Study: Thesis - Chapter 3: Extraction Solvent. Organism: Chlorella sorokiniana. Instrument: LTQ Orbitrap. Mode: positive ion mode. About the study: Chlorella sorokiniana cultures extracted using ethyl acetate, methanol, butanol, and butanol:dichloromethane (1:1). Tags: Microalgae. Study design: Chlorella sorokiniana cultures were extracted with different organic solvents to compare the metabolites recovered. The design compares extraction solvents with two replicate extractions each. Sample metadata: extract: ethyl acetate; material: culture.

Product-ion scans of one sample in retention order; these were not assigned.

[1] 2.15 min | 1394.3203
806.6553 / 8
1094.8774 / 51
1126.6378 / 11
1127.3439 / 8
1138.4032 / 19
1138.8752 / 13
1162.2391 / 100
1188.5237 / 17
1232.7516 / 11
1233.2391 / 11
1233.3785 / 12
1322.3635 / 10
1379.9889 / 7
1391.3295 / 8

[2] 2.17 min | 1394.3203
806.6537 / 10
974.2989 / 11
1094.6265 / 75
1127.0720 / 18
1131.7959 / 12
1138.1309 / 22
1161.9702 / 100
1162.2329 / 12
1188.2922 / 21
1233.0884 / 30
1233.3042 / 10
1322.0538 / 12
1370.5986 / 13
1390.7568 / 22

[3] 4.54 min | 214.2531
56.0008 / 2
67.0675 / 3
73.9070 / 2
91.0189 / 2
91.0214 / 2
115.8691 / 3
140.1011 / 2
144.8733 / 2
169.8209 / 3
173.0732 / 2
204.9891 / 5
204.9952 / 5
205.0052 / 17
214.2528 / 100

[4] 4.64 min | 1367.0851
974.3861 / 14
1085.4459 / 12
1094.8820 / 10
1095.0034 / 76
1126.7611 / 11
1127.4609 / 12
1138.5298 / 17
1157.9222 / 10
1162.3719 / 100
1188.4183 / 17
1233.1993 / 29
1233.5793 / 9
1322.5116 / 10
1365.4061 / 11

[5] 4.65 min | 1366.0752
645.5632 / 13
1094.7841 / 81
1095.0696 / 10
1116.8016 / 13
1126.6487 / 11
1127.3411 / 13
1138.4062 / 19
1162.1400 / 100
1162.4027 / 10
1188.5660 / 19
1232.8948 / 12
1233.0535 / 25
1233.2800 / 11
1322.3762 / 11

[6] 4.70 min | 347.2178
154.0955 / 4
177.7983 / 4
186.2309 / 4
190.9761 / 4
204.9181 / 5
204.9940 / 6
205.0037 / 23
205.0162 / 5
205.0894 / 5
240.1494 / 4
284.0692 / 14
285.1805 / 100
329.3712 / 4
345.0149 / 4

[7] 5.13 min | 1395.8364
806.6171 / 11
1095.3846 / 47
1127.2522 / 14
1132.6096 / 15
1132.8762 / 10
1139.0255 / 30
1139.4093 / 11
1158.3059 / 12
1162.7749 / 100
1189.7513 / 12
1232.9535 / 14
1233.1722 / 21
1365.9921 / 10
1390.7175 / 21

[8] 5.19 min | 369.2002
114.8869 / 5
125.8436 / 5
132.1615 / 5
132.8704 / 4
204.9118 / 6
204.9849 / 7
204.9971 / 28
205.0084 / 7
220.0225 / 4
284.0689 / 16
302.3376 / 5
307.1623 / 11
311.3190 / 5
369.1993 / 100

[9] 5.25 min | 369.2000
100.0361 / 4
204.9760 / 4
204.9822 / 4
204.9956 / 16
205.0818 / 4
241.9599 / 3
249.8813 / 3
251.8049 / 3
252.1982 / 4
281.1850 / 4
284.0691 / 11
307.1627 / 10
350.7016 / 3
369.1993 / 100

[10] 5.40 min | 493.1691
132.0230 / 5
149.0230 / 7
185.0515 / 8
203.0628 / 6
204.0657 / 5
204.9114 / 5
204.9980 / 21
205.0174 / 5
247.0883 / 96
248.0917 / 100
279.1580 / 5
284.0695 / 16
418.5029 / 6
472.4473 / 5

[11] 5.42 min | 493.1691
149.0234 / 6
185.0522 / 7
203.0624 / 9
204.0641 / 5
204.9915 / 7
205.0010 / 19
205.0172 / 4
247.0883 / 100
248.0916 / 97
274.2567 / 3
279.1583 / 4
284.0702 / 9
344.1539 / 3
472.4485 / 4

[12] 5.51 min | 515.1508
149.0231 / 6
204.9110 / 3
204.9783 / 6
204.9962 / 16
205.0146 / 4
225.0447 / 13
226.0479 / 8
269.0704 / 100
270.0737 / 92
279.1607 / 4
284.0699 / 10
335.0515 / 3
339.0040 / 4
472.4682 / 4

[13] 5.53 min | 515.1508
149.0231 / 3
170.0900 / 3
204.9999 / 16
205.0849 / 4
225.0440 / 14
226.0468 / 7
245.8424 / 3
269.0704 / 100
270.0737 / 84
279.1572 / 4
284.0703 / 11
301.6884 / 3
364.7089 / 3
472.4672 / 3

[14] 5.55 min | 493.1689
149.0237 / 8
186.0556 / 6
203.0617 / 9
204.0648 / 8
204.9856 / 8
205.0009 / 25
205.0192 / 6
205.0866 / 6
247.0884 / 67
248.0919 / 100
249.0948 / 47
284.0699 / 15
329.3993 / 6
418.5102 / 5

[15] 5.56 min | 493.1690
149.0233 / 7
203.0624 / 7
204.9118 / 5
204.9974 / 31
205.0829 / 6
247.0885 / 65
248.0918 / 100
249.0950 / 46
268.9691 / 5
279.1595 / 11
284.0699 / 14
285.1153 / 5
335.0288 / 5
418.5029 / 5

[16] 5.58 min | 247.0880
65.9840 / 3
144.0212 / 4
160.1593 / 3
185.0517 / 58
186.0552 / 39
187.0583 / 100
192.8682 / 4
203.0623 / 26
204.0655 / 32
204.9812 / 5
204.9890 / 8
204.9990 / 22
205.0184 / 6
205.0689 / 92

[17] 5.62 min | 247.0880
72.8925 / 4
98.0546 / 5
98.1351 / 5
185.0514 / 57
186.0549 / 39
187.0581 / 100
193.0235 / 5
198.0045 / 5
203.0622 / 32
204.0652 / 45
205.0001 / 32
205.0687 / 94
243.0283 / 5
244.2031 / 5

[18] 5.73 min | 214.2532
67.0399 / 3
69.8863 / 3
74.9915 / 3
115.9863 / 3
123.0081 / 3
144.8884 / 4
147.8724 / 3
195.8918 / 3
204.9892 / 3
204.9978 / 6
205.0064 / 19
205.0280 / 4
205.0912 / 3
214.2527 / 100

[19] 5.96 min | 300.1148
86.9596 / 5
114.9288 / 5
171.8419 / 6
178.0135 / 5
192.0889 / 59
204.9070 / 6
204.9931 / 35
205.0786 / 6
214.8571 / 5
255.0561 / 20
256.0599 / 100
265.8501 / 5
284.0692 / 20
290.2185 / 6

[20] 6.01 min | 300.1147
158.9139 / 5
171.9481 / 4
175.2104 / 4
177.0103 / 5
191.0851 / 11
192.0886 / 53
194.0589 / 4
197.0630 / 4
204.9097 / 6
204.9960 / 29
255.0564 / 13
256.0599 / 100
258.3147 / 4
284.0695 / 13

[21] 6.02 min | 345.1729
85.0203 / 3
120.0068 / 3
121.8339 / 3
163.1859 / 2
204.9771 / 3
204.9975 / 18
205.0146 / 4
252.1814 / 4
256.8565 / 3
274.2527 / 4
284.0694 / 10
300.1144 / 100
301.1169 / 3

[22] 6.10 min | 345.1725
85.0931 / 4
94.1296 / 5
146.1315 / 4
173.0590 / 4
185.1853 / 6
199.2494 / 5
204.9916 / 15
204.9987 / 21
205.0849 / 5
211.8842 / 4
215.8250 / 4
284.0693 / 13
300.1144 / 100
329.3714 / 6

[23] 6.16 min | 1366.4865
645.5576 / 9
1094.8793 / 11
1095.0974 / 62
1117.1123 / 16
1126.9995 / 11
1127.6963 / 9
1132.3197 / 11
1138.7612 / 23
1162.4701 / 100
1162.7429 / 11
1233.1344 / 10
1233.3041 / 18
1233.4779 / 13
1233.6318 / 9

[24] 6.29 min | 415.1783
149.0230 / 5
167.0334 / 5
204.9797 / 6
204.9943 / 24
205.0078 / 8
205.0793 / 5
210.8972 / 5
252.1645 / 5
274.2436 / 6
279.1601 / 6
284.0698 / 15
312.1839 / 6
321.1672 / 4
370.1206 / 100

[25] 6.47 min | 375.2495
204.9120 / 8
204.9900 / 12
204.9970 / 30
205.0108 / 5
205.0819 / 5
242.1757 / 9
259.2014 / 100
264.2975 / 6
284.0692 / 16
285.1807 / 29
313.2120 / 41
329.3555 / 6
335.0266 / 5
373.2853 / 8

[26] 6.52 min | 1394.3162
1095.6029 / 37
1099.6813 / 12
1127.5002 / 13
1128.5458 / 11
1132.8003 / 26
1139.2703 / 25
1139.6295 / 11
1162.8872 / 15
1163.0084 / 100
1232.8162 / 11
1233.0453 / 16
1366.2773 / 13
1367.1453 / 15
1390.8079 / 13

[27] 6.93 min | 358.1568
156.1021 / 100
157.1055 / 57
181.9430 / 5
203.0622 / 20
204.0654 / 34
204.9069 / 7
204.9701 / 6
204.9933 / 29
205.0141 / 6
252.1836 / 5
274.2371 / 5
284.0697 / 15
302.3426 / 5
349.0272 / 5

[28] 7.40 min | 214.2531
64.0664 / 3
69.9512 / 3
89.0653 / 3
94.9225 / 3
100.9291 / 3
123.0335 / 3
152.8251 / 3
165.0943 / 3
184.8482 / 3
189.9022 / 4
204.9860 / 7
204.9956 / 19
205.0135 / 3
214.2528 / 100

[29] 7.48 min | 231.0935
67.0638 / 4
68.0443 / 3
68.9262 / 3
87.1051 / 3
102.0163 / 3
104.0422 / 3
116.8871 / 3
122.1248 / 3
171.0568 / 28
204.0224 / 4
204.9097 / 4
204.9947 / 27
205.0823 / 3
231.0931 / 100

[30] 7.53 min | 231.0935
55.0556 / 3
62.8940 / 3
80.1112 / 5
81.1112 / 4
115.8743 / 4
120.0878 / 4
139.1573 / 4
157.0662 / 4
161.0715 / 4
171.0572 / 32
184.8045 / 4
204.9923 / 30
231.0935 / 100

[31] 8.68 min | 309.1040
82.1001 / 5
164.1827 / 5
167.0858 / 9
167.1841 / 6
168.0889 / 19
203.0622 / 62
204.0656 / 100
204.9684 / 6
204.9815 / 6
204.9931 / 34
205.0123 / 7
258.8911 / 5
270.7066 / 5
284.0699 / 20

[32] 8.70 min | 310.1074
120.0097 / 4
158.1032 / 4
167.0856 / 7
168.0893 / 15
191.1919 / 3
197.0091 / 4
203.0623 / 52
204.0655 / 100
204.9087 / 5
204.9936 / 25
205.0779 / 6
215.2714 / 4
263.0850 / 3
284.0695 / 13

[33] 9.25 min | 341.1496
122.0965 / 46
201.0462 / 34
202.0493 / 4
205.0021 / 6
219.0567 / 62
220.0601 / 6
227.0618 / 16
244.0882 / 8
245.0726 / 5
262.0988 / 30
263.1029 / 4
271.0879 / 9
322.1351 / 13
341.1490 / 100

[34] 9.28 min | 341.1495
122.0966 / 30
196.1119 / 2
201.0464 / 23
205.0011 / 2
219.0569 / 43
227.0620 / 9
244.0885 / 4
245.0723 / 4
262.0990 / 20
271.0879 / 6
280.0880 / 2
305.1088 / 2
322.1353 / 9
341.1490 / 100

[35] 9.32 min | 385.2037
149.0231 / 4
158.8044 / 2
197.7961 / 2
204.9868 / 2
204.9920 / 2
205.0022 / 14
284.0702 / 7
335.0229 / 3
340.1460 / 100
341.1497 / 13
373.2863 / 3
381.7181 / 2

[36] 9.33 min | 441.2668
149.0233 / 5
198.1389 / 3
204.9894 / 5
205.0022 / 18
205.0149 / 3
205.0199 / 4
274.2399 / 5
284.0698 / 10
291.2645 / 3
335.0121 / 5
340.1463 / 32
341.1495 / 100
378.9271 / 3
418.4756 / 4

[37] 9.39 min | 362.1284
92.1284 / 3
137.1096 / 3
145.9717 / 4
168.2051 / 3
204.9145 / 4
204.9903 / 4
205.0009 / 19
205.0863 / 3
244.2033 / 3
252.2001 / 4
258.2407 / 3
284.0689 / 11
337.9594 / 3
362.1276 / 100

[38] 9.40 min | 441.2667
149.0233 / 8
204.9966 / 19
205.0039 / 8
205.0823 / 4
222.8239 / 4
279.1595 / 5
284.0696 / 13
293.3598 / 4
335.0032 / 5
340.1458 / 36
341.1494 / 100
366.2657 / 4
373.2606 / 6
379.8284 / 4

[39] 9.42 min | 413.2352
137.1586 / 5
149.0231 / 6
168.1416 / 6
204.9161 / 6
204.9918 / 12
205.0013 / 28
279.1576 / 6
284.0699 / 17
301.1431 / 6
326.0665 / 5
340.1462 / 22
341.1495 / 100
353.2355 / 5
402.3733 / 5

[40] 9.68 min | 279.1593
77.9263 / 5
116.9537 / 6
149.0236 / 100
158.8566 / 6
166.1274 / 6
167.0340 / 8
167.8225 / 5
179.8978 / 5
202.8864 / 5
204.9169 / 7
205.0013 / 43
227.9654 / 6
252.2136 / 7
267.8444 / 6

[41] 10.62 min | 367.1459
125.8451 / 5
126.9138 / 6
203.0620 / 92
204.0653 / 100
204.9064 / 8
204.9923 / 40
209.9608 / 5
209.9993 / 5
215.9884 / 5
230.2129 / 5
259.1534 / 6
284.0700 / 16
296.8191 / 5
343.7230 / 5

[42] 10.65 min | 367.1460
134.1799 / 5
143.0828 / 5
203.0620 / 82
204.0653 / 100
204.9126 / 5
204.9739 / 5
204.9864 / 12
204.9963 / 27
205.0069 / 5
205.0157 / 6
205.0824 / 7
249.8649 / 5
283.8771 / 5
284.0693 / 17

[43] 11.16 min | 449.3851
149.0237 / 9
167.1553 / 4
204.9920 / 26
205.0773 / 5
225.1963 / 100
249.8767 / 4
261.2692 / 4
274.2416 / 4
279.1590 / 6
284.0703 / 13
309.3106 / 4
335.0216 / 4
335.3656 / 4
373.2785 / 6

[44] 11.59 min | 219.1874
51.9840 / 4
55.9914 / 4
84.0924 / 5
90.9684 / 4
93.8925 / 4
138.9918 / 5
164.9783 / 5
182.8869 / 6
204.0526 / 5
204.9758 / 10
204.9869 / 32
205.0016 / 11
205.0733 / 5
219.1871 / 100

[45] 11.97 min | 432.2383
105.0700 / 5
149.0232 / 5
204.9759 / 5
204.9964 / 22
205.0107 / 5
205.0802 / 5
249.8860 / 5
281.1022 / 6
284.0705 / 13
329.4096 / 5
369.1703 / 5
373.2849 / 4
387.1800 / 100
418.4897 / 5

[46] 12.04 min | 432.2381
149.0235 / 9
204.9775 / 4
204.9971 / 19
205.0079 / 6
205.0829 / 4
268.1731 / 4
279.1600 / 6
282.1045 / 4
284.0695 / 12
302.3771 / 4
370.1739 / 7
387.1801 / 9
388.1835 / 100
397.6732 / 4

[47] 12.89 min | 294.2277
80.0809 / 5
98.0422 / 4
144.9073 / 4
170.8163 / 4
171.1379 / 100
204.9189 / 7
204.9949 / 8
205.0043 / 28
205.0253 / 4
205.0902 / 6
211.2022 / 4
227.0488 / 5
244.0387 / 4
284.0698 / 15

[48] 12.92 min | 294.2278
107.9781 / 6
134.0585 / 6
148.1133 / 6
160.1918 / 6
171.1379 / 100
204.9139 / 7
204.9991 / 42
205.0845 / 11
241.9919 / 6
252.2125 / 7
255.2022 / 6
274.2701 / 7
283.8739 / 7
284.0700 / 23

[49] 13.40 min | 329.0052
89.0201 / 6
98.9843 / 30
109.1338 / 6
111.9840 / 6
166.9995 / 7
174.9922 / 42
176.9890 / 24
204.9135 / 8
204.9997 / 43
250.9999 / 47
252.9968 / 100
284.0692 / 24
295.2695 / 7
302.3623 / 7

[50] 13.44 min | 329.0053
98.9843 / 34
105.9197 / 5
165.8813 / 6
174.9921 / 47
176.9895 / 27
204.9881 / 9
205.0046 / 28
205.0176 / 6
251.0001 / 51
252.2271 / 6
252.9970 / 100
273.0344 / 4
284.0689 / 16
290.2647 / 4

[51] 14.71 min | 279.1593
80.0612 / 6
80.9150 / 6
149.0234 / 100
150.9501 / 6
165.8867 / 7
167.0344 / 10
175.9941 / 6
197.1797 / 8
202.9021 / 7
204.9048 / 8
204.9902 / 47
249.8577 / 9
262.8069 / 6
273.1419 / 8

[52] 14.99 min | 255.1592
70.8841 / 6
72.0041 / 5
95.9473 / 5
199.0965 / 46
200.1000 / 100
204.9949 / 39
205.0804 / 7
229.7464 / 5

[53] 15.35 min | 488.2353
154.9352 / 5
204.9137 / 5
204.9807 / 5
204.9989 / 27
252.2278 / 4
284.0699 / 16
340.1461 / 100
359.2067 / 8
368.1375 / 5
375.1508 / 96
379.4195 / 4
448.4086 / 5
460.4357 / 5
470.2256 / 19

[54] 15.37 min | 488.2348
149.0245 / 4
166.0862 / 6
186.8705 / 3
204.9154 / 3
205.0015 / 18
205.0874 / 4
233.1324 / 8
284.0697 / 8
340.1461 / 95
355.8980 / 3
359.2060 / 4
375.1508 / 100
470.2246 / 19
478.2296 / 3

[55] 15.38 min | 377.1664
137.9696 / 3
193.1014 / 6
204.9142 / 4
204.9743 / 4
205.0001 / 23
205.0152 / 4
205.0864 / 5
257.0725 / 100
270.7457 / 3
284.0695 / 16
300.2644 / 3
302.3539 / 5
335.0144 / 4
352.9543 / 4

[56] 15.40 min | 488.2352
204.9965 / 42
205.0824 / 9
249.8965 / 7
284.0697 / 23
335.0402 / 8
340.1460 / 29
341.1492 / 72
359.2030 / 9
375.1507 / 27
376.1539 / 100
418.5130 / 9
448.4091 / 8
471.2282 / 17
472.4613 / 9

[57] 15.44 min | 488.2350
149.0243 / 5
204.9106 / 8
204.9952 / 27
209.9733 / 5
227.9865 / 5
284.0702 / 18
289.8133 / 5
340.1462 / 50
341.1498 / 75
369.1485 / 6
375.1515 / 36
376.1544 / 100
471.2292 / 22
472.4352 / 6

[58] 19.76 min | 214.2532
52.9696 / 4
59.0606 / 4
62.9991 / 5
64.9324 / 4
65.9789 / 5
78.0939 / 6
95.8958 / 6
113.1010 / 5
121.0301 / 7
173.0834 / 5
204.9923 / 35
209.0914 / 5
214.2531 / 100

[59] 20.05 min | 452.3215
143.8175 / 8
171.9355 / 7
204.9948 / 39
205.0134 / 14
205.0799 / 8
278.8150 / 7
279.1590 / 9
284.0695 / 20
302.3777 / 8
317.1960 / 100
335.0421 / 9
373.3015 / 8
418.5149 / 8
440.6517 / 7

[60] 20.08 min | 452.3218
155.0699 / 6
204.9090 / 6
204.9939 / 26
205.0138 / 4
213.0762 / 4
249.8927 / 5
252.2309 / 6
274.2596 / 6
284.0701 / 15
317.1958 / 100
349.2731 / 4
383.2177 / 5
418.5093 / 5
439.3140 / 4

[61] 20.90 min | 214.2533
65.0894 / 4
71.0667 / 4
77.9356 / 4
81.9420 / 4
117.0191 / 5
140.1864 / 4
146.1919 / 4
204.9078 / 6
204.9920 / 36
214.2530 / 100

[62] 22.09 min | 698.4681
204.9150 / 9
204.9856 / 8
205.0000 / 45
205.0149 / 9
205.0843 / 9
227.2006 / 100
249.8419 / 7
284.0698 / 22
321.2497 / 7
396.9499 / 7
472.3801 / 8
524.0618 / 7
645.7115 / 13
685.1572 / 7

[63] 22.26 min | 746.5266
204.9105 / 8
204.9188 / 10
204.9953 / 12
205.0045 / 41
227.2006 / 100
279.1597 / 7
284.0708 / 22
303.9091 / 8
332.1779 / 7
410.0686 / 7
472.4135 / 8
529.8828 / 8
689.2049 / 7
732.9449 / 7

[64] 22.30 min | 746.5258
205.0013 / 28
205.0867 / 6
227.2007 / 100
271.2269 / 6
284.0693 / 15
285.6916 / 5
418.4494 / 5
420.9141 / 5
472.3891 / 5
508.2320 / 6
610.9805 / 5
645.6780 / 7
685.4731 / 7
731.7484 / 6

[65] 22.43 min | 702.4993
204.9169 / 9
205.0028 / 44
205.0886 / 8
205.1318 / 7
227.2005 / 100
284.0696 / 25
373.2379 / 12
382.7895 / 7
395.3522 / 7
472.3765 / 9
537.4612 / 9
563.5574 / 7
645.6855 / 12
673.9439 / 8

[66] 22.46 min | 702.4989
204.9186 / 5
205.0033 / 31
205.0181 / 5
227.2005 / 100
284.0698 / 12
335.0178 / 6
359.2785 / 8
397.2380 / 4
418.4771 / 5
493.7376 / 5
537.5120 / 5
548.0822 / 5
641.4456 / 6
645.6808 / 7

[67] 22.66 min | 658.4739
204.9964 / 11
205.0054 / 20
227.2005 / 100
271.2268 / 6
274.2265 / 4
284.0688 / 14
334.9960 / 5
359.2790 / 6
373.2522 / 4
418.4630 / 6
472.3969 / 4
537.4816 / 5
632.8215 / 4
645.7303 / 5

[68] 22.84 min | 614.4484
204.9236 / 5
204.9835 / 4
204.9986 / 6
205.0082 / 26
227.2006 / 100
271.2269 / 7
274.2388 / 5
284.0701 / 16
307.0780 / 5
359.2798 / 6
373.2698 / 4
448.4207 / 4
536.1655 / 4
540.9739 / 4

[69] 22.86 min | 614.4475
204.9976 / 8
205.0071 / 23
205.0915 / 4
227.2007 / 100
284.0694 / 13
359.2791 / 7
373.2572 / 6
400.8037 / 4
411.7065 / 4
507.7071 / 4
533.4191 / 4
585.9796 / 4
605.2037 / 4
609.7652 / 4

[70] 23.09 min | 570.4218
149.0236 / 6
185.0934 / 5
204.9949 / 5
205.0018 / 10
205.0110 / 21
205.0221 / 8
227.2006 / 100
249.8663 / 6
252.2476 / 5
284.0693 / 14
359.2778 / 5
373.2552 / 5
418.4660 / 7
472.4080 / 5

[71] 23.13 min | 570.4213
178.8911 / 4
180.9520 / 3
205.0032 / 24
227.2006 / 100
235.0501 / 3
237.2684 / 3
272.9751 / 4
274.2184 / 4
284.0696 / 12
334.9831 / 4
418.4478 / 4
465.4957 / 4
472.3864 / 4
555.5414 / 3

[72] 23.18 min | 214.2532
57.0861 / 5
93.9249 / 6
105.9873 / 5
115.1440 / 6
124.8897 / 6
161.9037 / 5
175.1297 / 6
190.0273 / 6
194.1067 / 5
204.9184 / 9
205.0031 / 41
205.0157 / 7
206.9207 / 6
214.2531 / 100

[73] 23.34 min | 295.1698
89.8929 / 3
115.8571 / 4
133.0651 / 9
146.9019 / 4
154.9791 / 4
161.0961 / 5
189.0913 / 100
202.0767 / 4
205.0075 / 28
228.9754 / 4
249.1642 / 9
274.2242 / 5
284.0700 / 13

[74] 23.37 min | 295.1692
80.1071 / 5
112.0823 / 5
133.0647 / 7
161.0962 / 8
172.9694 / 4
189.0911 / 100
197.9184 / 4
204.9200 / 6
205.0050 / 34
218.8299 / 4
249.0880 / 4
249.1644 / 6
256.2207 / 4
284.0694 / 13

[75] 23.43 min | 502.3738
165.9032 / 5
173.8647 / 5
192.0821 / 5
205.0087 / 35
249.8856 / 5
274.2512 / 6
284.0698 / 17
291.2320 / 19
304.7756 / 5
327.0927 / 5
329.4019 / 7
359.2065 / 100
402.3328 / 5
448.3554 / 5

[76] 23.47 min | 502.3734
165.0919 / 7
196.8272 / 6
204.9269 / 5
205.0021 / 10
205.0111 / 30
205.0968 / 6
252.2129 / 6
274.2474 / 6
284.0693 / 17
291.2324 / 25
335.0172 / 6
335.2595 / 6
359.2067 / 100
418.4808 / 6

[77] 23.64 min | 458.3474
118.9490 / 5
181.1156 / 5
204.9893 / 6
204.9962 / 6
205.0025 / 5
205.0133 / 31
205.0312 / 7
252.2211 / 6
260.8967 / 6
279.1584 / 6
284.0706 / 16
315.1805 / 100
373.2484 / 8
386.3078 / 6

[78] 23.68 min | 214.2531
56.9287 / 5
57.9812 / 5
62.0483 / 5
65.9452 / 4
71.9508 / 6
76.1095 / 4
98.9561 / 5
155.9473 / 4
180.9348 / 5
205.0037 / 9
205.0144 / 31
205.0265 / 5
214.2527 / 100

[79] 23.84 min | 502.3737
204.9249 / 5
205.0099 / 28
252.2236 / 6
276.9496 / 5
279.1595 / 10
284.0703 / 16
291.2314 / 10
292.2351 / 22
336.2626 / 5
359.2063 / 51
360.2101 / 100
373.2790 / 6
389.6891 / 5
472.4293 / 5

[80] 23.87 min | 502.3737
165.0914 / 7
205.0007 / 10
205.0102 / 27
249.8858 / 5
258.2947 / 5
284.0702 / 14
291.2319 / 11
292.2352 / 21
336.2638 / 6
359.2069 / 52
360.2101 / 100
418.4973 / 6
459.0392 / 5
472.4421 / 8

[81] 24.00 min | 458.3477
204.9932 / 9
205.0111 / 41
205.0304 / 11
205.0958 / 15
250.1000 / 6
279.1590 / 8
284.0705 / 23
292.2368 / 7
315.1805 / 61
316.1837 / 100
326.2689 / 7
373.3091 / 7
420.2202 / 6
428.3046 / 8

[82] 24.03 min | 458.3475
149.0233 / 10
204.9427 / 5
205.0117 / 26
205.0221 / 9
205.0305 / 6
258.3085 / 5
279.1591 / 7
284.0695 / 18
296.1547 / 7
315.1799 / 63
316.1832 / 100
359.2316 / 5
373.6898 / 6
437.8691 / 6

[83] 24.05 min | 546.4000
205.0027 / 11
205.0124 / 29
247.2050 / 11
248.2090 / 12
279.1598 / 9
284.0694 / 16
291.2318 / 23
292.2350 / 40
335.2581 / 20
336.2615 / 54
403.2331 / 44
404.2359 / 100
442.3247 / 11
486.3501 / 13

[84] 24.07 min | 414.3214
159.9697 / 5
204.9874 / 11
205.0072 / 28
205.0266 / 8
205.0929 / 6
235.8423 / 5
258.2072 / 5
271.1540 / 100
281.7362 / 5
284.0692 / 14
307.0216 / 5
320.6986 / 5
327.0870 / 5
402.7324 / 5

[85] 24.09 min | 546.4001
149.0228 / 8
205.0061 / 38
209.1171 / 9
248.2090 / 11
279.1591 / 9
284.0698 / 22
291.2320 / 20
292.2353 / 36
335.2592 / 18
336.2614 / 52
403.2330 / 48
404.2359 / 100
442.3236 / 20
486.3494 / 21

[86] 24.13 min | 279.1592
68.0905 / 5
100.9872 / 4
143.8162 / 5
145.9095 / 4
149.0236 / 100
161.9193 / 4
165.0219 / 6
167.0344 / 11
179.9908 / 5
204.9280 / 7
205.0057 / 8
205.0137 / 36
205.0998 / 7
260.1539 / 5

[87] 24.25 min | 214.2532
68.0605 / 7
85.9398 / 6
86.9439 / 7
102.8704 / 8
103.0921 / 6
112.0576 / 8
113.0740 / 7
146.8140 / 8
203.1707 / 7
204.9263 / 10
204.9953 / 9
205.0116 / 51
205.0968 / 15
214.2532 / 100

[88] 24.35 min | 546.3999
149.0231 / 8
205.0129 / 32
205.0238 / 12
247.2057 / 10
279.1586 / 14
284.0688 / 19
291.2317 / 45
315.1807 / 9
335.2579 / 42
373.2854 / 9
403.2327 / 100
441.3255 / 8
472.4423 / 8
485.3433 / 9

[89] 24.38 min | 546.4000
204.9282 / 8
205.0023 / 9
205.0130 / 37
205.0240 / 9
205.0984 / 7
247.2061 / 8
279.1590 / 12
284.0692 / 21
291.2317 / 38
335.2583 / 41
403.2325 / 100
441.3210 / 12
485.3467 / 13
537.5289 / 8

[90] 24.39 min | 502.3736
149.0230 / 8
165.0917 / 7
204.9280 / 7
205.0134 / 37
284.0693 / 19
291.2317 / 16
292.2352 / 34
315.1782 / 5
333.7650 / 6
336.2618 / 6
359.2061 / 52
360.2096 / 100
418.5057 / 6
472.4546 / 7

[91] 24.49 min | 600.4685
182.2225 / 6
204.9277 / 8
205.0040 / 12
205.0130 / 36
205.0256 / 7
238.9332 / 6
284.0696 / 22
309.9519 / 6
411.9376 / 6
415.2536 / 100
472.4358 / 6
537.5281 / 7
560.1597 / 6
586.1866 / 7
